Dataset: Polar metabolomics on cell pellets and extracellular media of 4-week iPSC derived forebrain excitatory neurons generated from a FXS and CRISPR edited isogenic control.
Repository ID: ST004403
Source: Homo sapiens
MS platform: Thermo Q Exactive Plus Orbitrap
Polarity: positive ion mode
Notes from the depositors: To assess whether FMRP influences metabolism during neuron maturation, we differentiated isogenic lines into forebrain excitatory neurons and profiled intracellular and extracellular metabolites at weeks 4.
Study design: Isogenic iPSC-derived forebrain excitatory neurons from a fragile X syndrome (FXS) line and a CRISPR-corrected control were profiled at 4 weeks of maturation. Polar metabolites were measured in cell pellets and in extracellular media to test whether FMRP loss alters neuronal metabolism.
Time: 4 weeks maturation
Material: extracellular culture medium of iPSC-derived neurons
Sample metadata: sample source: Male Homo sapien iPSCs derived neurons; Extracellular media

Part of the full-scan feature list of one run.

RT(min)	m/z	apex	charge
12.86	78.956	4.6e4	-
12.86	198.149	3.3e4	-
12.88	160.181	6.6e4	-
12.88	162.076	6.0e4	-
12.88	221.074	5.9e4	-
12.88	159.077	4.9e4	-
12.88	184.108	4.9e4	-
12.88	203.956	4.9e4	-
12.88	150.055	4.8e4	-
12.91	234.918	7.7e4	-
12.91	153.091	6.1e4	-
12.91	163.033	5.2e4	-
12.91	97.065	5.0e4	-
12.91	222.921	4.8e4	-
12.91	106.053	4.5e4	-
12.91	142.061	4.4e4	-
12.91	240.142	3.8e4	-
12.93	198.128	5.7e4	-
12.93	375.937	5.4e4	-
12.93	290.269	4.8e4	-
12.93	89.060	4.6e4	-
12.93	133.101	3.8e4	-
12.96	167.118	6.2e4	-
12.96	159.096	4.5e4	-
12.96	398.232	3.8e4	-
12.98	215.158	5.3e4	-
12.98	123.081	5.2e4	-
12.98	194.154	4.6e4	-
12.98	127.062	4.5e4	-
12.98	162.103	4.4e4	-
12.98	114.094	3.9e4	-
12.98	142.142	3.4e4	-
13.00	70.066	5.4e5	-
13.00	175.132	1.7e5	-
13.00	203.121	7.0e4	-
13.00	280.984	6.3e4	-
13.00	195.138	6.1e4	-
13.00	155.093	5.0e4	-
13.00	111.044	4.1e4	-
13.03	175.111	5.7e5	-
